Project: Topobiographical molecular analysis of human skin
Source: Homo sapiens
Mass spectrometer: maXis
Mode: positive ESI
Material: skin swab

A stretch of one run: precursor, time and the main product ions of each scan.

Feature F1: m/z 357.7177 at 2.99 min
349.185|1.00
338.194|0.33
163.075|0.14
111.046|0.12
349.688|0.12
338.692|0.09
274.143|0.09
346.703|0.08
133.084|0.07
305.158|0.07
321.118|0.07
335.150|0.07
183.077|0.06
91.055|0.06
228.143|0.06
355.125|0.06
164.072|0.05
286.115|0.05

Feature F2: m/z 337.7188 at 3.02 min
329.188|1.00
329.690|0.44
318.196|0.40
210.114|0.21
232.131|0.20
188.102|0.19
133.086|0.16
318.698|0.15
276.156|0.15
166.091|0.14
254.141|0.14
326.709|0.12
233.069|0.12
330.189|0.11
319.198|0.10
285.160|0.08
283.165|0.08
145.018|0.07

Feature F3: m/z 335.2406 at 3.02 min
329.189|1.00
318.197|0.51
326.709|0.36
318.695|0.24
171.100|0.23
232.130|0.21
177.114|0.20
329.687|0.19
133.085|0.17
254.145|0.13
218.103|0.12
327.213|0.12
210.114|0.12
144.075|0.11
188.104|0.11
221.137|0.11
251.079|0.10
319.196|0.09

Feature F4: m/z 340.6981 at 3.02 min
163.075|1.00
330.190|0.76
338.181|0.72
329.686|0.59
105.034|0.44
338.105|0.41
339.106|0.35
180.155|0.33
189.102|0.33
184.111|0.32
155.990|0.30
181.086|0.30
196.100|0.30
308.164|0.30
320.126|0.29
176.128|0.28
182.106|0.28
185.109|0.28

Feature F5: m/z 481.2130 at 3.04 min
137.059|1.00
285.111|0.37
421.162|0.31
297.110|0.28
433.162|0.22
194.072|0.17
205.062|0.15
207.079|0.14
149.061|0.13
479.252|0.13
239.122|0.12
298.114|0.11
269.099|0.10
356.086|0.10
186.935|0.10
265.083|0.10
332.064|0.10
422.202|0.10

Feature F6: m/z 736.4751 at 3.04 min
719.405|1.00
720.412|0.57
721.413|0.13
99.043|0.10
133.086|0.10
177.111|0.09
393.212|0.07
155.072|0.06
481.267|0.05
309.190|0.05
111.044|0.05
631.350|0.05
525.297|0.05
261.136|0.04
327.207|0.04
331.172|0.04
437.236|0.04
199.105|0.04

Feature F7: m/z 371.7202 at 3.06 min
209.155|1.00
360.708|0.74
191.143|0.30
361.213|0.29
210.156|0.28
252.126|0.26
133.087|0.24
349.187|0.22
274.138|0.21
230.110|0.21
151.113|0.20
208.102|0.19
296.151|0.18
360.204|0.18
305.157|0.17
318.159|0.13
149.097|0.13
241.138|0.13

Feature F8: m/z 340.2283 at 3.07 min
133.086|1.00
177.113|0.89
199.124|0.61
221.138|0.54
155.098|0.51
265.163|0.37
243.152|0.36
102.066|0.20
338.102|0.16
318.195|0.14
146.092|0.13
178.116|0.12
124.079|0.12
338.192|0.11
287.175|0.11
310.086|0.11
321.219|0.10
164.103|0.09

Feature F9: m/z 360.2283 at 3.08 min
351.199|1.00
351.702|0.38
133.084|0.19
163.075|0.15
340.709|0.14
232.130|0.13
188.103|0.12
340.209|0.09
349.721|0.09
210.117|0.09
352.204|0.09
349.229|0.09
144.077|0.09
341.214|0.09
254.143|0.08
177.113|0.08
166.089|0.07
329.193|0.06

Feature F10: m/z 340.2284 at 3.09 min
133.086|1.00
177.112|0.65
199.125|0.57
221.139|0.45
155.099|0.34
243.152|0.26
163.076|0.18
338.108|0.17
146.095|0.14
124.078|0.13
168.106|0.10
309.191|0.09
134.089|0.09
296.184|0.09
265.164|0.09
102.068|0.08
318.196|0.08
151.097|0.07

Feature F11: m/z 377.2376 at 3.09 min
171.102|1.00
189.112|0.96
248.140|0.22
190.115|0.16
153.090|0.11
172.107|0.11
125.095|0.10
173.105|0.08
191.112|0.08
303.134|0.08
128.063|0.06
164.078|0.05
361.237|0.05
375.199|0.05
138.100|0.05
186.083|0.05
230.111|0.05
310.090|0.05

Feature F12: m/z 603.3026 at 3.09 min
415.163|1.00
227.060|0.38
245.070|0.34
416.164|0.23
209.048|0.17
263.080|0.14
305.135|0.08
231.050|0.06
401.117|0.05
264.078|0.05
315.116|0.05
212.064|0.05
210.054|0.04
417.157|0.04
242.076|0.04
331.166|0.04
371.163|0.04
393.143|0.04

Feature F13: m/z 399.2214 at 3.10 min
211.094|1.00
212.095|0.14
259.055|0.13
219.125|0.12
397.218|0.12
177.109|0.08
231.128|0.08
105.073|0.08
396.216|0.08
230.111|0.08
100.076|0.07
393.209|0.07
217.098|0.07
221.093|0.07
121.060|0.07
143.071|0.07
245.070|0.07
379.250|0.07

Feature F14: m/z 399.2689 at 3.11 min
393.211|1.00
390.733|0.57
382.220|0.47
393.713|0.30
382.722|0.18
391.235|0.16
391.735|0.10
133.085|0.10
394.213|0.07
383.220|0.07
274.138|0.06
177.112|0.05
252.126|0.05
318.164|0.04
230.115|0.04
263.150|0.03
296.152|0.03
349.184|0.03

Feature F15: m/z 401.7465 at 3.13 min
393.211|1.00
390.733|0.24
393.711|0.19
382.219|0.17
391.234|0.15
382.724|0.11
391.732|0.07
394.213|0.07
274.139|0.06
296.151|0.06
252.125|0.06
349.185|0.05
133.086|0.05
305.158|0.05
399.241|0.05
383.224|0.04
391.196|0.04
167.067|0.03

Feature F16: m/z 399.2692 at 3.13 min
393.210|1.00
382.219|0.53
390.733|0.33
391.235|0.22
382.720|0.20
393.711|0.20
133.087|0.13
391.738|0.10
241.135|0.09
349.184|0.08
296.155|0.08
318.174|0.08
274.142|0.07
252.127|0.06
383.723|0.06
230.117|0.06
177.112|0.06
243.120|0.05

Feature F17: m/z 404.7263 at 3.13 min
393.712|1.00
394.213|0.99
393.209|0.66
402.222|0.26
402.189|0.23
177.111|0.21
402.725|0.21
391.196|0.20
402.161|0.19
241.133|0.18
346.125|0.18
312.022|0.17
334.281|0.16
129.050|0.16
107.088|0.14
113.104|0.14
204.129|0.14
246.061|0.14

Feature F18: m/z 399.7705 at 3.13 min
393.210|1.00
382.220|0.87
390.734|0.86
391.232|0.42
393.710|0.41
133.086|0.31
382.722|0.30
394.213|0.16
144.076|0.15
217.084|0.14
252.128|0.12
296.152|0.12
391.736|0.12
367.213|0.11
331.113|0.10
397.733|0.09
233.082|0.09
261.126|0.09

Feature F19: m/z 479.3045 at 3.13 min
281.153|1.00
107.048|1.00
317.174|0.64
187.108|0.52
133.062|0.39
299.165|0.34
300.167|0.22
137.059|0.19
149.058|0.19
318.174|0.16
147.082|0.15
306.156|0.15
175.070|0.15
282.160|0.14
319.180|0.14
203.067|0.12
323.171|0.12
359.185|0.12

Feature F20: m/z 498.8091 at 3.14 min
317.176|1.00
281.154|0.60
107.049|0.46
318.179|0.36
487.796|0.36
488.296|0.20
496.306|0.19
187.111|0.18
490.771|0.17
393.218|0.17
497.245|0.17
479.219|0.16
490.268|0.16
133.085|0.16
497.166|0.16
491.270|0.15
282.162|0.14
404.182|0.14

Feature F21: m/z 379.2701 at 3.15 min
373.214|1.00
362.222|0.69
370.736|0.64
373.715|0.28
362.726|0.27
371.237|0.17
133.086|0.16
210.116|0.10
177.112|0.09
221.139|0.08
232.130|0.08
374.216|0.07
363.226|0.06
363.725|0.06
371.738|0.06
166.088|0.05
254.140|0.05
199.125|0.05

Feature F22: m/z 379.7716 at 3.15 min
373.213|1.00
362.223|0.67
370.735|0.62
373.715|0.48
371.236|0.27
133.085|0.27
362.725|0.22
177.111|0.14
363.228|0.12
221.136|0.11
166.091|0.10
374.219|0.10
243.149|0.10
265.162|0.08
210.118|0.08
371.730|0.08
188.104|0.07
254.138|0.06

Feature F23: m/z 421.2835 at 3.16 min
415.224|1.00
412.746|0.77
413.247|0.35
404.233|0.32
415.725|0.30
404.736|0.13
133.085|0.12
413.750|0.11
296.150|0.08
416.229|0.07
405.232|0.06
263.149|0.06
252.128|0.05
393.215|0.05
177.112|0.05
241.135|0.04
318.168|0.04
285.155|0.04

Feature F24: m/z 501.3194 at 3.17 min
133.085|1.00
490.264|0.75
457.273|0.61
490.763|0.61
349.193|0.60
499.269|0.60
196.123|0.47
209.153|0.47
272.155|0.47
443.720|0.47
221.075|0.46
227.120|0.46
244.131|0.46
490.807|0.44
127.075|0.42
337.102|0.42
371.086|0.42
461.211|0.42

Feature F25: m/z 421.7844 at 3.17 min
415.224|1.00
412.747|0.76
415.726|0.49
404.233|0.46
413.249|0.34
133.085|0.17
416.225|0.17
404.732|0.15
413.750|0.12
393.211|0.07
177.113|0.07
274.137|0.07
111.044|0.06
405.237|0.06
347.169|0.04
144.077|0.04
305.154|0.04
99.043|0.04

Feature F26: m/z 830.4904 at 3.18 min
826.496|1.00
828.500|0.33
810.466|0.32
827.495|0.25
172.104|0.20
209.133|0.20
714.296|0.20
219.067|0.19
596.082|0.19
635.592|0.19
224.119|0.18
429.134|0.18
663.925|0.18
202.123|0.18
213.122|0.18
479.065|0.18
592.617|0.18
667.156|0.18

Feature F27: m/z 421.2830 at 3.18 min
415.224|1.00
412.746|0.91
415.724|0.56
404.232|0.44
413.247|0.35
404.735|0.19
413.748|0.19
133.084|0.14
416.228|0.13
393.211|0.11
405.237|0.10
315.682|0.07
349.186|0.06
274.142|0.06
419.228|0.05
296.153|0.05
285.162|0.05
177.113|0.05

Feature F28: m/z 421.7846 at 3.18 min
412.746|1.00
415.224|0.74
404.233|0.50
415.726|0.47
413.245|0.46
404.730|0.24
416.225|0.16
413.748|0.16
296.158|0.12
133.086|0.10
285.165|0.09
177.112|0.09
393.206|0.08
155.068|0.07
305.161|0.07
379.173|0.06
371.197|0.06
111.044|0.06

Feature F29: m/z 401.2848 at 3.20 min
392.749|1.00
395.227|0.95
384.236|0.51
384.737|0.32
393.248|0.30
395.727|0.29
393.751|0.15
133.086|0.10
393.206|0.10
396.229|0.10
254.142|0.10
243.153|0.09
188.101|0.08
210.115|0.07
232.129|0.07
177.112|0.07
298.169|0.07
221.137|0.07

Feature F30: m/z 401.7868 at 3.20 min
395.226|1.00
392.748|0.82
395.729|0.37
384.234|0.34
393.251|0.33
133.084|0.21
384.736|0.15
396.228|0.10
393.748|0.09
232.128|0.07
285.165|0.06
298.171|0.06
243.149|0.06
188.102|0.06
340.206|0.06
385.241|0.05
265.169|0.05
177.111|0.05

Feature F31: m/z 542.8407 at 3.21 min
534.294|1.00
534.795|0.97
540.327|0.53
532.319|0.47
523.305|0.39
531.819|0.38
535.298|0.34
540.838|0.25
393.212|0.22
133.085|0.20
532.814|0.18
533.827|0.17
177.110|0.16
217.107|0.16
520.262|0.16
261.126|0.15
195.122|0.14
533.327|0.13

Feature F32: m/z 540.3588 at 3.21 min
534.296|1.00
534.796|0.85
531.815|0.77
523.300|0.24
133.087|0.22
532.316|0.18
99.040|0.15
199.101|0.13
305.154|0.13
349.180|0.12
243.119|0.12
438.253|0.12
520.265|0.12
538.311|0.12
393.215|0.11
217.101|0.11
523.804|0.11
532.817|0.11

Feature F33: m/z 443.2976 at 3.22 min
437.238|1.00
434.759|0.89
435.262|0.44
426.247|0.33
437.740|0.33
426.747|0.17
435.761|0.13
133.085|0.10
287.150|0.07
131.070|0.07
99.043|0.07
318.168|0.07
438.241|0.07
252.125|0.06
349.182|0.06
419.224|0.06
393.212|0.05
177.111|0.05

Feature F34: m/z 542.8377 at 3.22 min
534.296|1.00
534.794|0.65
540.329|0.60
531.816|0.59
540.834|0.38
535.296|0.33
133.086|0.30
523.308|0.30
532.319|0.28
532.823|0.23
523.811|0.19
177.113|0.18
261.135|0.16
470.259|0.15
173.078|0.15
533.315|0.15
459.227|0.13
239.145|0.12

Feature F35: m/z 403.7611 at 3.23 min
395.228|1.00
392.746|0.34
393.246|0.26
210.113|0.21
395.731|0.18
401.124|0.16
384.227|0.15
393.704|0.15
151.041|0.14
265.167|0.14
177.109|0.14
396.739|0.12
402.114|0.12
122.060|0.12
401.188|0.12
359.184|0.11
150.119|0.11
188.106|0.11

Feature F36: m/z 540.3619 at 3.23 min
534.294|1.00
531.819|0.51
532.319|0.48
534.797|0.40
532.815|0.35
393.210|0.23
133.087|0.19
349.184|0.16
535.303|0.16
165.089|0.14
520.771|0.13
523.316|0.12
215.092|0.11
305.156|0.10
481.261|0.10
524.310|0.10
313.108|0.10
261.123|0.10

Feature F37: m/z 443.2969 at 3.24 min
437.237|1.00
434.759|0.94
437.739|0.45
435.261|0.43
426.248|0.23
435.763|0.23
438.239|0.12
426.747|0.11
99.042|0.11
177.110|0.10
427.249|0.09
133.086|0.08
349.181|0.08
274.143|0.07
307.172|0.07
233.080|0.06
261.132|0.06
393.210|0.06

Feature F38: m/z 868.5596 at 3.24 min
851.479|1.00
853.479|0.72
241.091|0.60
320.137|0.60
437.159|0.60
253.185|0.58
853.230|0.58
119.084|0.56
318.183|0.56
498.097|0.56
852.499|0.56
133.089|0.54
276.173|0.51
107.086|0.49
181.051|0.49
243.119|0.49
550.161|0.49
569.660|0.49

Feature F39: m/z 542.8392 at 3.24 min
540.332|1.00
534.295|0.95
181.051|0.71
531.819|0.55
343.103|0.49
540.834|0.38
534.798|0.37
185.080|0.34
155.069|0.34
177.112|0.31
199.059|0.31
532.321|0.29
133.086|0.28
527.178|0.28
111.048|0.23
523.309|0.22
501.291|0.21
501.781|0.20

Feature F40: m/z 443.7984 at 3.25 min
233.078|1.00
434.760|0.34
437.239|0.23
234.081|0.21
435.261|0.19
426.242|0.16
437.742|0.10
133.085|0.09
438.239|0.08
426.754|0.08
441.235|0.08
435.762|0.07
296.149|0.07
182.056|0.06
274.129|0.06
438.009|0.04
249.045|0.04
407.266|0.04

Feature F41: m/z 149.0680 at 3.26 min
105.034|1.00
113.964|0.10
106.036|0.08
123.077|0.07

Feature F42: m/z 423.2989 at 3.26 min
417.239|1.00
414.763|0.98
415.265|0.51
406.248|0.44
417.741|0.27
133.085|0.23
177.112|0.23
211.096|0.16
415.766|0.15
102.067|0.14
406.748|0.14
254.137|0.11
416.260|0.11
415.225|0.10
221.140|0.10
232.128|0.10
418.238|0.09
265.163|0.09

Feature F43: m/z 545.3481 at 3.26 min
337.105|1.00
181.048|0.83
343.103|0.64
527.175|0.41
153.052|0.39
133.086|0.33
542.810|0.30
185.081|0.29
534.296|0.26
233.080|0.25
199.057|0.24
338.103|0.19
344.105|0.19
325.087|0.17
283.174|0.17
375.201|0.17
333.127|0.14
350.200|0.14

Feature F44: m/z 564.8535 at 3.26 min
556.307|1.00
562.340|1.00
553.830|0.89
556.808|0.73
554.333|0.60
133.084|0.57
562.843|0.52
554.828|0.41
545.826|0.31
243.121|0.30
557.308|0.28
545.315|0.25
181.047|0.24
481.261|0.23
437.230|0.23
555.338|0.21
217.105|0.17
305.155|0.16

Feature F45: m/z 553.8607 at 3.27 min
545.315|1.00
546.313|0.68
545.817|0.59
133.085|0.27
203.071|0.22
199.097|0.21
552.168|0.20
551.920|0.19
177.112|0.18
131.072|0.18
239.151|0.17
481.250|0.17
261.122|0.16
305.152|0.16
552.299|0.16
129.057|0.15
217.101|0.15
503.778|0.15

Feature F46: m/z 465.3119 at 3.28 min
456.772|1.00
459.249|0.77
457.274|0.42
459.752|0.40
457.775|0.28
448.260|0.28
133.086|0.14
460.253|0.14
448.761|0.13
121.028|0.09
177.111|0.08
463.251|0.08
340.181|0.08
375.198|0.08
307.178|0.07
437.235|0.07
458.283|0.07
449.266|0.06

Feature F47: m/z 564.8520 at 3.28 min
556.311|1.00
554.330|0.88
562.341|0.81
553.831|0.72
562.850|0.68
556.810|0.67
343.102|0.31
437.234|0.29
481.264|0.28
305.153|0.27
287.147|0.25
133.084|0.21
217.102|0.21
546.317|0.21
563.350|0.20
545.319|0.20
459.219|0.20
393.213|0.19

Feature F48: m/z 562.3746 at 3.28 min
556.307|1.00
553.833|0.67
554.328|0.57
556.810|0.44
545.815|0.25
554.829|0.24
437.237|0.23
557.309|0.23
133.089|0.22
545.314|0.22
349.186|0.20
261.128|0.14
177.112|0.13
481.258|0.12
420.227|0.11
351.180|0.10
393.208|0.09
127.077|0.09

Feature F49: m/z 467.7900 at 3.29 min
459.251|1.00
459.752|0.61
456.773|0.51
457.274|0.31
465.785|0.25
465.283|0.22
448.257|0.19
457.781|0.19
466.287|0.17
133.086|0.14
437.236|0.14
296.149|0.12
460.255|0.12
448.761|0.11
99.043|0.10
347.166|0.08
393.205|0.08
465.206|0.07

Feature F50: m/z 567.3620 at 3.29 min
556.307|1.00
564.820|0.87
565.323|0.54
133.084|0.52
565.822|0.43
564.291|0.35
177.109|0.34
217.105|0.29
556.810|0.29
382.223|0.28
523.305|0.28
113.060|0.26
393.207|0.26
546.327|0.26
228.131|0.25
294.170|0.25
316.179|0.25
426.246|0.25

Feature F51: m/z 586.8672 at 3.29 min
578.321|1.00
578.824|0.90
584.358|0.81
575.844|0.53
576.348|0.44
584.857|0.33
393.212|0.30
133.085|0.26
567.331|0.22
576.849|0.21
261.131|0.18
349.183|0.18
579.322|0.17
585.363|0.17
305.155|0.12
567.835|0.12
577.348|0.12
565.285|0.11

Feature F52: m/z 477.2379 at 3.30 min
297.150|1.00
279.137|0.90
298.149|0.40
237.092|0.31
223.076|0.17
250.107|0.16
234.103|0.14
261.126|0.14
199.079|0.13
191.087|0.13
215.080|0.12
221.099|0.12
315.157|0.12
219.082|0.11
222.062|0.11
280.141|0.11
211.073|0.10
205.066|0.09

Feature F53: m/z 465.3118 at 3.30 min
456.776|1.00
459.248|0.69
457.273|0.54
459.749|0.42
349.184|0.18
155.070|0.17
460.249|0.17
448.765|0.16
185.115|0.15
296.149|0.14
287.151|0.14
340.177|0.12
249.103|0.12
307.180|0.12
303.137|0.11
457.777|0.11
435.218|0.11
125.057|0.10

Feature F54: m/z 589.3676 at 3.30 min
586.834|1.00
587.334|0.60
578.323|0.51
578.822|0.36
586.303|0.32
587.839|0.23
579.328|0.14
437.233|0.11
349.184|0.10
133.085|0.10
587.203|0.10
217.104|0.09
305.155|0.07
393.209|0.07
177.114|0.06
564.294|0.06
137.063|0.06
394.213|0.05

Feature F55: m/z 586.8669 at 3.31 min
578.322|1.00
584.358|0.89
575.844|0.66
576.346|0.58
578.822|0.54
584.859|0.49
437.236|0.22
393.204|0.21
133.084|0.21
481.264|0.21
585.361|0.19
576.844|0.18
567.330|0.18
349.184|0.17
579.324|0.15
305.161|0.11
522.267|0.10
577.351|0.09

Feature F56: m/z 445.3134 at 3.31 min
439.250|1.00
436.776|0.93
437.278|0.65
439.755|0.47
428.259|0.34
254.140|0.24
438.271|0.16
133.085|0.15
443.263|0.14
437.773|0.13
434.752|0.12
243.155|0.11
276.155|0.11
417.247|0.10
429.264|0.10
437.725|0.10
177.114|0.09
221.139|0.09

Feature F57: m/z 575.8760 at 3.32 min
567.330|1.00
133.084|0.57
567.829|0.44
437.238|0.35
305.154|0.35
365.131|0.28
349.187|0.26
393.212|0.24
177.113|0.23
531.817|0.21
573.820|0.20
574.334|0.18
371.230|0.17
219.074|0.16
293.683|0.14
366.135|0.14
568.341|0.14
263.130|0.13

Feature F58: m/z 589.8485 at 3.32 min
586.832|1.00
587.335|0.99
578.321|0.71
587.837|0.47
578.820|0.41
579.324|0.36
586.303|0.30
481.267|0.23
393.208|0.22
588.336|0.17
525.296|0.15
437.233|0.15
349.187|0.14
133.084|0.13
325.199|0.13
579.821|0.13
261.136|0.12
587.215|0.12

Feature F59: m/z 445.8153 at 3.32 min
436.774|1.00
439.254|0.53
437.279|0.51
439.751|0.37
437.238|0.36
133.085|0.24
298.166|0.18
440.261|0.16
434.752|0.14
428.267|0.13
438.742|0.13
259.116|0.13
315.158|0.13
199.128|0.11
426.230|0.11
438.236|0.11
211.072|0.11
232.133|0.11

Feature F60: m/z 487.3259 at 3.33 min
478.784|1.00
481.265|0.79
481.766|0.54
479.287|0.47
133.086|0.21
470.268|0.19
479.789|0.13
470.770|0.11
296.148|0.09
393.207|0.09
482.260|0.09
480.787|0.08
221.135|0.07
471.265|0.07
177.111|0.06
437.237|0.06
265.162|0.06
329.186|0.06

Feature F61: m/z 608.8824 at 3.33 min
606.370|1.00
597.855|0.88
598.358|0.87
600.334|0.80
606.874|0.80
600.833|0.50
607.372|0.48
133.085|0.42
601.343|0.38
589.348|0.25
243.120|0.21
586.300|0.21
393.210|0.20
177.112|0.18
598.856|0.17
601.839|0.16
261.131|0.16
349.183|0.15

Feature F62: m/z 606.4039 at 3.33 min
597.856|1.00
600.335|0.89
600.837|0.49
598.360|0.49
598.862|0.28
393.211|0.24
133.085|0.19
261.131|0.19
349.183|0.18
481.266|0.14
601.333|0.13
217.104|0.12
437.234|0.12
177.110|0.10
283.176|0.10
589.342|0.10
144.076|0.09
111.042|0.08

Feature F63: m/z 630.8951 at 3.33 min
628.384|1.00
628.884|0.92
619.870|0.83
629.381|0.54
622.350|0.48
620.368|0.38
437.238|0.31
261.129|0.27
133.085|0.27
177.114|0.27
622.854|0.26
611.353|0.25
620.868|0.25
547.277|0.23
481.263|0.22
623.355|0.22
525.281|0.21
111.041|0.21

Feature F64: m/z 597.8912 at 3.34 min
589.347|1.00
589.851|0.54
133.085|0.46
151.038|0.24
265.144|0.23
393.205|0.23
177.111|0.22
590.347|0.22
291.084|0.19
283.145|0.19
349.182|0.18
169.047|0.16
314.095|0.16
437.236|0.16
301.095|0.15
590.849|0.15
152.037|0.14
195.123|0.14

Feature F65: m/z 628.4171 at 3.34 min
620.374|1.00
622.344|0.89
619.869|0.73
133.086|0.49
437.234|0.44
611.853|0.41
623.351|0.40
305.170|0.34
622.845|0.29
173.079|0.28
481.258|0.28
393.207|0.27
415.199|0.27
380.250|0.27
609.682|0.27
95.046|0.24
287.154|0.24
349.178|0.22

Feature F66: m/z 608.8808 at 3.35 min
606.371|1.00
600.335|0.77
606.870|0.73
597.855|0.62
600.837|0.40
598.359|0.34
607.372|0.30
601.334|0.27
133.086|0.23
437.236|0.22
589.341|0.20
349.183|0.16
261.130|0.16
598.862|0.12
305.158|0.12
599.355|0.12
601.836|0.10
481.260|0.10

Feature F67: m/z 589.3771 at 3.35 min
133.085|1.00
586.832|0.58
578.327|0.54
426.247|0.36
195.122|0.32
177.111|0.29
587.336|0.29
283.175|0.26
459.285|0.26
415.253|0.25
199.095|0.25
567.333|0.22
586.325|0.21
419.230|0.21
131.068|0.20
137.061|0.20
382.236|0.19
439.258|0.19

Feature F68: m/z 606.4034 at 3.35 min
600.334|1.00
597.858|0.75
598.361|0.68
600.836|0.51
133.086|0.48
598.861|0.40
437.231|0.28
481.264|0.27
589.340|0.24
261.133|0.18
393.211|0.18
305.161|0.17
349.185|0.17
599.361|0.15
525.287|0.13
521.248|0.11
217.104|0.10
137.060|0.10

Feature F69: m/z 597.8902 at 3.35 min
589.344|1.00
589.843|0.85
313.090|0.60
177.112|0.55
349.188|0.55
590.337|0.55
151.038|0.54
261.131|0.48
133.084|0.48
437.236|0.45
525.286|0.38
283.156|0.38
481.253|0.36
111.044|0.34
265.139|0.28
544.825|0.26
591.328|0.25
152.043|0.24

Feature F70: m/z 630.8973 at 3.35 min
628.387|1.00
628.886|0.64
622.351|0.44
619.870|0.34
622.848|0.25
133.086|0.23
349.182|0.23
620.373|0.22
437.225|0.21
393.211|0.20
177.112|0.20
481.262|0.19
611.359|0.18
331.173|0.17
629.389|0.17
137.062|0.14
612.371|0.13
623.352|0.13

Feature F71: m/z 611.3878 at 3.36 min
608.848|1.00
609.350|0.64
600.336|0.39
600.836|0.38
609.854|0.26
133.085|0.24
437.235|0.19
177.113|0.14
608.316|0.12
601.828|0.12
589.343|0.11
239.145|0.11
589.847|0.10
265.163|0.09
608.549|0.09
601.336|0.09
481.265|0.09
567.326|0.09

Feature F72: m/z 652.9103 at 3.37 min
650.396|1.00
650.899|0.79
133.085|0.42
641.886|0.34
644.360|0.31
642.388|0.29
481.261|0.23
305.156|0.22
261.128|0.22
337.106|0.21
651.394|0.20
349.182|0.17
644.865|0.16
393.208|0.15
111.044|0.14
642.883|0.14
217.107|0.13
436.222|0.13

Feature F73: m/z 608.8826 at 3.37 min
600.336|1.00
133.084|0.99
598.364|0.62
606.375|0.60
597.855|0.57
606.872|0.44
607.375|0.37
437.233|0.35
600.838|0.33
177.112|0.32
481.257|0.31
393.207|0.29
155.069|0.26
589.347|0.26
598.869|0.25
283.174|0.20
349.186|0.19
525.284|0.19

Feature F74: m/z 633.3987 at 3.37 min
630.859|1.00
631.362|0.69
631.862|0.42
622.349|0.33
630.330|0.32
622.846|0.22
623.353|0.09
481.263|0.07
133.086|0.07
349.183|0.07
525.284|0.07
437.236|0.06
305.158|0.05
217.105|0.05
261.131|0.05
331.175|0.05
177.113|0.05
629.896|0.05
